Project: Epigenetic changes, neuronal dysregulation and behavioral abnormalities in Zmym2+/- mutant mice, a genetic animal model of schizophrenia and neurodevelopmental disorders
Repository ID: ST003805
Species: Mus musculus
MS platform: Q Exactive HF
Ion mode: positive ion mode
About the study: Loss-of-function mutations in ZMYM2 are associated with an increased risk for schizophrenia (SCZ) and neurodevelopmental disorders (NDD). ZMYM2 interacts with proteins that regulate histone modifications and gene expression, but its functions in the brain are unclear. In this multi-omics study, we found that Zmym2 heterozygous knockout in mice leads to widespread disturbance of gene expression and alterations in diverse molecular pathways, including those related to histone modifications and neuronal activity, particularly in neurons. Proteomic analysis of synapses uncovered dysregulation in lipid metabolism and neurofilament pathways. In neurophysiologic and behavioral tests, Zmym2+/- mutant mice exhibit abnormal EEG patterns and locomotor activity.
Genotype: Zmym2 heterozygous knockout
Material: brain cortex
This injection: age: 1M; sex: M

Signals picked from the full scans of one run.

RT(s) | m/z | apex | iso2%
320 | 165.114 | 2.9e5 | -
321 | 100.076 | 2.3e6 | -
321 | 108.081 | 2.9e5 | -
321 | 114.092 | 2.6e5 | -
321 | 198.185 | 1.7e6 | -
321 | 196.170 | 9.9e5 | -
321 | 147.076 | 4.7e5 | -
322 | 124.087 | 1.6e6 | -
322 | 148.060 | 4.6e5 | -
322 | 118.065 | 4.1e5 | -
322 | 306.081 | 1.8e6 | -
322 | 589.173 | 6.4e5 | -
322 | 104.071 | 4.0e5 | -
322 | 358.331 | 2.8e5 | -
322 | 230.140 | 2.7e5 | -
322 | 272.295 | 2.4e5 | -
322 | 244.263 | 6.5e5 | -
322 | 290.296 | 2.4e5 | -
322 | 153.060 | 1.2e6 | -
322 | 186.222 | 4.9e5 | -
322 | 284.106 | 2.4e5 | -
323 | 286.274 | 3.7e5 | -
323 | 552.180 | 3.2e5 | -
323 | 144.982 | 1.4e6 | -
323 | 166.098 | 6.6e5 | -
323 | 550.629 | 5.2e5 | 13
323 | 568.194 | 3.8e5 | -
323 | 130.050 | 2.4e5 | -
323 | 100.076 | 2.3e6 | -
323 | 141.000 | 3.5e5 | -
324 | 123.092 | 2.4e5 | -
324 | 289.293 | 3.3e6 | -
324 | 567.190 | 1.8e6 | -
324 | 322.054 | 1.1e6 | 7
324 | 330.300 | 9.2e5 | -
324 | 384.115 | 9.1e5 | -
324 | 135.030 | 2.6e5 | -
324 | 496.509 | 1.4e6 | 6
324 | 71.023 | 4.3e5 | -
324 | 71.024 | 3.6e5 | -
324 | 522.598 | 2.8e5 | -
325 | 285.096 | 8.0e5 | 8
325 | 153.054 | 4.7e5 | -
325 | 231.135 | 4.2e5 | -
325 | 204.087 | 3.3e5 | -
325 | 468.477 | 1.1e6 | 7
325 | 146.980 | 5.3e5 | -
325 | 86.283 | 3.9e5 | -
326 | 86.394 | 3.8e5 | -
327 | 86.283 | 6.4e5 | -
327 | 86.284 | 3.7e5 | -
327 | 778.565 | 3.3e6 | -
327 | 86.283 | 7.4e5 | -
327 | 86.059 | 2.6e5 | -
328 | 144.982 | 9.4e5 | -
328 | 772.527 | 3.4e5 | -
328 | 780.589 | 2.3e6 | 11
328 | 762.542 | 4.1e5 | 12
328 | 146.980 | 4.0e5 | -
328 | 779.575 | 7.5e5 | -
329 | 158.027 | 4.6e5 | -
329 | 83.169 | 3.7e5 | -
329 | 83.168 | 5.4e5 | -
329 | 83.280 | 2.5e5 | -
329 | 412.415 | 4.6e5 | -
330 | 88.171 | 2.4e5 | -
330 | 790.537 | 2.0e6 | -
330 | 88.060 | 4.7e5 | -
330 | 85.393 | 4.6e5 | -
330 | 204.087 | 3.4e5 | -
330 | 124.087 | 5.5e5 | -
330 | 88.061 | 2.9e5 | -
332 | 85.393 | 5.4e5 | -
332 | 756.590 | 3.1e5 | -
332 | 85.505 | 2.5e5 | -
332 | 796.584 | 1.1e6 | 13
332 | 84.945 | 3.9e5 | -
332 | 762.506 | 2.3e5 | -
333 | 84.946 | 2.6e5 | -
333 | 728.559 | 2.3e6 | -
333 | 730.575 | 1.1e6 | 11
333 | 125.071 | 4.6e5 | -
333 | 726.544 | 8.9e5 | -
333 | 754.574 | 6.4e5 | -
333 | 85.394 | 2.4e5 | -
334 | 738.507 | 2.5e5 | -
334 | 85.393 | 2.6e5 | -
335 | 146.980 | 5.8e5 | -
335 | 700.527 | 4.4e5 | -
335 | 137.046 | 2.8e6 | -
335 | 746.570 | 2.0e6 | 13
335 | 742.535 | 6.8e5 | -
336 | 152.057 | 8.5e5 | -
336 | 204.087 | 5.5e5 | -
336 | 244.079 | 5.5e5 | -
336 | 146.980 | 6.7e5 | -
336 | 674.511 | 2.6e5 | -
337 | 136.062 | 2.1e6 | -
337 | 716.522 | 7.6e5 | -
338 | 124.087 | 9.9e5 | -
338 | 344.228 | 5.3e5 | -
339 | 196.170 | 7.9e5 | -
339 | 704.559 | 6.3e5 | -
339 | 140.107 | 3.0e5 | -
339 | 123.056 | 4.1e5 | -
339 | 690.506 | 3.1e5 | -
339 | 186.222 | 6.1e5 | -
340 | 125.071 | 1.2e6 | -
340 | 124.087 | 1.1e6 | -
340 | 358.331 | 3.3e5 | -
340 | 118.065 | 3.0e5 | -
340 | 242.284 | 7.6e5 | -
340 | 360.362 | 3.1e5 | -
340 | 788.543 | 3.1e5 | -
341 | 146.980 | 7.6e5 | -
341 | 123.056 | 4.1e5 | -
341 | 140.107 | 3.6e5 | -
341 | 242.284 | 1.2e6 | -
342 | 144.982 | 1.8e6 | -
342 | 124.087 | 1.2e6 | -
342 | 100.076 | 2.0e6 | -
343 | 118.086 | 2.6e5 | -
344 | 118.065 | 2.9e5 | -
344 | 144.982 | 1.9e6 | -
344 | 332.331 | 1.4e6 | 4
344 | 186.222 | 6.7e5 | -
344 | 141.000 | 2.7e5 | -
344 | 123.056 | 4.8e5 | -
344 | 138.049 | 2.6e5 | -
345 | 269.088 | 7.4e5 | -
345 | 256.300 | 3.0e5 | -
345 | 330.300 | 1.2e6 | 2
345 | 158.027 | 5.2e5 | -
345 | 182.985 | 4.3e5 | -
346 | 124.087 | 1.3e6 | -
346 | 216.085 | 4.6e5 | -
346 | 286.274 | 4.3e5 | -
346 | 270.315 | 1.4e6 | -
346 | 123.056 | 4.6e5 | -
346 | 186.222 | 7.9e5 | -
346 | 288.280 | 2.4e5 | -
347 | 304.300 | 1.3e6 | 3
347 | 374.363 | 5.0e5 | -
347 | 124.087 | 1.3e6 | -
348 | 148.060 | 4.0e5 | -
348 | 108.081 | 2.4e5 | -
348 | 123.056 | 4.8e5 | -
348 | 124.087 | 1.4e6 | -
348 | 186.222 | 8.4e5 | -
348 | 148.060 | 4.3e5 | -
348 | 159.029 | 2.8e5 | -
348 | 104.071 | 2.4e5 | -
349 | 309.326 | 1.2e6 | -
349 | 125.071 | 9.9e5 | -
349 | 242.284 | 1.6e6 | 2
349 | 244.079 | 2.9e5 | -
350 | 455.421 | 8.9e5 | -
350 | 130.050 | 2.4e5 | -
350 | 244.263 | 1.1e6 | -
350 | 148.060 | 4.6e5 | -
350 | 147.076 | 3.9e5 | -
350 | 144.982 | 2.4e6 | -
350 | 158.027 | 5.1e5 | -
350 | 332.279 | 2.9e5 | -
350 | 346.331 | 2.9e5 | -
350 | 152.057 | 2.6e5 | -
350 | 165.114 | 1.2e6 | -
350 | 291.070 | 4.9e5 | -
351 | 307.044 | 4.7e5 | -
351 | 411.394 | 6.6e5 | -
351 | 288.254 | 1.2e6 | -
351 | 286.310 | 5.5e5 | -
352 | 281.295 | 2.5e6 | 2
352 | 112.051 | 4.0e5 | -
352 | 310.310 | 4.0e5 | -
352 | 258.108 | 2.9e5 | -
353 | 358.368 | 4.8e5 | -
353 | 166.072 | 3.9e5 | -
353 | 159.028 | 3.8e5 | -
353 | 202.071 | 3.2e5 | -
353 | 214.253 | 2.8e5 | -
353 | 340.393 | 1.0e6 | 4
353 | 515.442 | 6.0e5 | -
353 | 302.269 | 2.7e5 | -
353 | 330.336 | 3.3e5 | -
353 | 118.086 | 3.1e5 | -
353 | 144.982 | 2.6e6 | -
353 | 165.114 | 1.8e6 | -
353 | 284.295 | 1.3e6 | -
353 | 146.980 | 1.2e6 | -
353 | 196.170 | 1.0e6 | -
353 | 125.071 | 9.6e5 | -
353 | 246.095 | 5.0e5 | -
353 | 147.076 | 3.5e5 | -
353 | 318.327 | 3.0e5 | -
353 | 344.316 | 2.8e5 | -
353 | 108.081 | 2.5e5 | -
353 | 796.585 | 2.4e5 | -
353 | 326.305 | 2.3e5 | -
354 | 124.087 | 1.5e6 | -
